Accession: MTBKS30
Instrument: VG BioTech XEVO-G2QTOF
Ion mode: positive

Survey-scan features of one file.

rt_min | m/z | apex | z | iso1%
4.07 | 463.336 | 4.3e2 | - | -
4.07 | 427.298 | 1.6e2 | - | -
4.08 | 429.339 | 2.2e2 | - | -
4.08 | 414.345 | 1.7e2 | - | -
4.08 | 184.984 | 1.6e2 | - | -
4.08 | 933.514 | 1.6e2 | - | -
4.08 | 395.330 | 3.7e2 | 1 | 29
4.08 | 555.365 | 2.3e2 | - | -
4.08 | 971.485 | 1.5e2 | - | -
4.08 | 503.246 | 1.4e2 | - | -
4.09 | 377.322 | 3.8e2 | - | -
4.09 | 182.186 | 3.7e2 | - | -
4.09 | 329.248 | 3.4e2 | - | -
4.09 | 633.116 | 3.0e2 | - | -
4.09 | 303.063 | 2.7e2 | - | -
4.09 | 130.005 | 2.6e2 | - | -
4.09 | 503.258 | 1.6e2 | - | -
4.10 | 481.113 | 2.2e2 | - | -
4.10 | 466.110 | 2.1e2 | - | -
4.10 | 377.313 | 1.7e2 | - | -
4.14 | 181.121 | 1.9e2 | - | -
4.15 | 171.994 | 2.0e2 | - | -
4.16 | 175.149 | 2.7e2 | - | -
4.16 | 128.947 | 2.7e2 | - | -
4.16 | 182.986 | 2.2e2 | - | -
4.16 | 308.093 | 1.7e2 | - | -
4.16 | 202.950 | 1.6e2 | - | -
4.16 | 158.002 | 4.2e2 | - | -
4.17 | 634.125 | 1.9e2 | - | -
4.17 | 102.016 | 1.4e2 | - | -
4.19 | 1243.236 | 3.0e2 | - | -
4.20 | 129.054 | 2.0e2 | - | -
4.20 | 503.038 | 1.3e2 | - | -
4.22 | 621.353 | 2.3e2 | - | -
4.22 | 659.301 | 2.2e2 | - | -
4.22 | 459.290 | 2.2e2 | - | -
4.22 | 614.136 | 1.7e2 | 2 | 96
4.22 | 463.329 | 1.7e2 | - | -
4.22 | 666.386 | 1.5e2 | - | -
4.22 | 625.174 | 1.3e2 | - | -
4.23 | 177.055 | 4.3e2 | - | -
4.23 | 182.989 | 2.2e2 | - | -
4.23 | 338.078 | 1.3e2 | - | -
4.25 | 158.005 | 4.8e2 | - | -
4.28 | 109.102 | 1.9e2 | - | -
4.29 | 608.289 | 2.3e2 | - | -
4.29 | 143.039 | 1.9e2 | - | -
4.29 | 130.052 | 1.6e2 | - | -
4.30 | 169.974 | 2.6e2 | - | -
4.30 | 371.202 | 2.1e2 | - | -
4.30 | 592.299 | 3.7e2 | 1 | 51
4.30 | 186.956 | 3.5e2 | - | -
4.30 | 583.222 | 3.4e2 | - | -
4.30 | 185.078 | 2.8e2 | - | -
4.30 | 255.151 | 2.2e2 | - | -
4.30 | 151.112 | 1.7e2 | - | -
4.30 | 197.116 | 1.4e2 | - | -
4.31 | 185.083 | 3.0e2 | - | -
4.31 | 610.312 | 1.7e2 | - | -
4.31 | 159.964 | 1.6e2 | - | -
4.31 | 255.157 | 4.5e2 | - | -
4.31 | 181.122 | 1.6e2 | - | -
4.31 | 621.359 | 1.5e2 | - | -
4.32 | 130.011 | 1.6e2 | - | -
4.32 | 199.988 | 1.5e2 | - | -
4.32 | 171.994 | 2.3e2 | - | -
4.32 | 139.077 | 1.3e2 | - | -
4.32 | 167.072 | 1.3e2 | - | -
4.32 | 341.138 | 4.1e2 | - | -
4.32 | 610.300 | 2.4e2 | - | -
4.32 | 130.052 | 1.7e2 | - | -
4.33 | 90.508 | 1.3e2 | - | -
4.33 | 112.018 | 4.4e2 | - | -
4.33 | 592.288 | 2.6e2 | - | -
4.33 | 141.094 | 2.0e2 | - | -
4.33 | 154.992 | 1.8e2 | - | -
4.33 | 177.050 | 1.7e2 | - | -
4.34 | 404.195 | 2.5e2 | - | -
4.34 | 182.985 | 2.4e2 | - | -
4.34 | 113.965 | 1.2e2 | - | -
4.34 | 141.087 | 3.1e2 | - | -
4.35 | 199.985 | 1.4e2 | - | -
4.35 | 209.157 | 3.4e2 | - | -
4.35 | 187.101 | 2.1e2 | - | -
4.36 | 567.225 | 2.3e2 | - | -
4.36 | 133.100 | 4.4e2 | - | -
4.36 | 487.271 | 3.7e2 | - | -
4.36 | 187.096 | 3.3e2 | - | -
4.36 | 409.163 | 1.5e2 | - | -
4.36 | 586.263 | 1.4e2 | - | -
4.36 | 149.933 | 1.4e2 | - | -
4.36 | 188.955 | 1.3e2 | - | -
4.37 | 171.151 | 1.6e2 | - | -
4.37 | 603.353 | 1.3e2 | - | -
4.38 | 184.986 | 2.5e2 | - | -
4.38 | 596.164 | 1.3e2 | - | -
4.38 | 450.112 | 2.2e2 | - | -
4.38 | 583.219 | 1.9e2 | - | -
4.38 | 171.996 | 1.4e2 | - | -
4.38 | 202.955 | 1.4e2 | - | -
4.39 | 133.102 | 3.3e2 | - | -
4.39 | 197.114 | 1.8e2 | - | -
4.39 | 123.079 | 1.7e2 | - | -
4.39 | 626.303 | 1.6e2 | - | -
4.40 | 469.243 | 1.9e2 | - | -
4.40 | 177.055 | 1.4e2 | - | -
4.40 | 567.222 | 2.3e2 | - | -
4.40 | 154.990 | 2.0e2 | - | -
4.40 | 469.262 | 3.8e2 | - | -
4.40 | 102.012 | 1.8e2 | - | -
4.40 | 182.983 | 1.6e2 | - | -
4.40 | 148.057 | 1.3e2 | - | -
4.41 | 141.091 | 3.9e2 | - | -
4.41 | 141.959 | 1.7e2 | - | -
4.41 | 130.011 | 2.6e2 | - | -
4.41 | 595.162 | 2.2e2 | - | -
4.41 | 111.521 | 1.9e2 | - | -
4.41 | 199.992 | 1.4e2 | - | -
4.41 | 327.224 | 1.3e2 | - | -
4.42 | 163.041 | 2.6e2 | - | -
4.42 | 585.246 | 2.3e2 | - | -
4.42 | 184.989 | 1.6e2 | - | -
4.42 | 169.973 | 2.1e2 | - | -
4.42 | 184.985 | 1.6e2 | - | -
4.43 | 585.226 | 2.2e2 | - | -
4.45 | 163.037 | 4.4e2 | - | -
4.45 | 381.134 | 3.4e2 | - | -
4.45 | 129.092 | 1.5e2 | - | -
4.45 | 149.043 | 2.0e2 | - | -
4.45 | 188.957 | 1.6e2 | - | -
4.45 | 516.209 | 1.4e2 | - | -
4.46 | 209.156 | 2.7e2 | - | -
4.46 | 592.291 | 2.5e2 | - | -
4.46 | 182.985 | 2.0e2 | - | -
4.46 | 130.049 | 2.0e2 | - | -
4.46 | 143.105 | 1.6e2 | - | -
4.46 | 608.279 | 1.6e2 | - | -
4.46 | 147.933 | 2.5e2 | - | -
4.46 | 149.929 | 1.4e2 | - | -
4.46 | 148.060 | 1.2e2 | - | -
4.46 | 549.215 | 4.1e2 | - | -
4.46 | 143.038 | 2.0e2 | - | -
4.46 | 153.128 | 1.6e2 | - | -
4.46 | 308.094 | 1.4e2 | - | -
4.47 | 593.288 | 2.2e2 | - | -
4.47 | 357.095 | 2.8e2 | - | -
4.47 | 149.048 | 2.5e2 | - | -
4.47 | 190.957 | 1.6e2 | - | -
4.47 | 90.507 | 1.3e2 | - | -
4.48 | 128.953 | 2.1e2 | - | -
4.48 | 169.083 | 3.3e2 | - | -
4.48 | 186.958 | 2.5e2 | - | -
4.48 | 171.992 | 2.6e2 | - | -
4.48 | 583.230 | 1.7e2 | - | -
4.48 | 778.355 | 1.3e2 | - | -
4.49 | 186.954 | 3.2e2 | - | -
4.49 | 143.041 | 1.3e2 | - | -
4.49 | 169.974 | 2.8e2 | - | -
4.49 | 102.033 | 2.0e2 | - | -
4.49 | 550.218 | 1.5e2 | - | -
4.49 | 197.116 | 1.4e2 | - | -
4.49 | 113.018 | 1.4e2 | - | -
4.49 | 365.142 | 3.0e2 | - | -
4.49 | 549.225 | 2.8e2 | - | -
4.49 | 592.252 | 1.5e2 | - | -
4.49 | 149.044 | 4.7e2 | - | -
4.49 | 133.101 | 4.0e2 | - | -
4.49 | 177.051 | 1.7e2 | - | -
4.49 | 197.122 | 1.4e2 | - | -
4.50 | 585.237 | 1.7e2 | - | -
4.50 | 371.199 | 1.4e2 | - | -
4.50 | 89.506 | 1.3e2 | - | -
4.50 | 139.075 | 1.2e2 | - | -
4.50 | 469.262 | 1.7e2 | - | -
4.50 | 381.134 | 3.7e2 | - | -
4.50 | 137.097 | 2.9e2 | - | -
4.50 | 712.260 | 1.6e2 | - | -
4.50 | 578.307 | 1.3e2 | - | -
4.51 | 175.148 | 2.3e2 | - | -
4.51 | 202.950 | 1.8e2 | - | -
4.51 | 102.015 | 1.7e2 | - | -
4.51 | 139.988 | 1.6e2 | - | -
4.51 | 149.930 | 1.6e2 | - | -
4.51 | 469.146 | 1.4e2 | - | -
4.51 | 778.343 | 1.2e2 | - | -
4.52 | 593.294 | 2.1e2 | - | -
4.52 | 810.339 | 1.7e2 | - | -
4.52 | 411.182 | 2.0e2 | - | -
4.52 | 199.987 | 1.7e2 | - | -
4.52 | 449.102 | 1.7e2 | - | -
4.52 | 308.092 | 1.5e2 | - | -
4.52 | 251.129 | 1.4e2 | - | -
4.53 | 469.253 | 1.9e2 | - | -
4.53 | 567.232 | 3.8e2 | 1 | 39
4.53 | 184.981 | 1.8e2 | - | -
4.54 | 567.221 | 3.8e2 | - | -
4.54 | 135.116 | 2.7e2 | - | -
4.54 | 156.966 | 1.6e2 | - | -
4.54 | 194.161 | 1.6e2 | - | -
4.54 | 451.239 | 1.3e2 | - | -
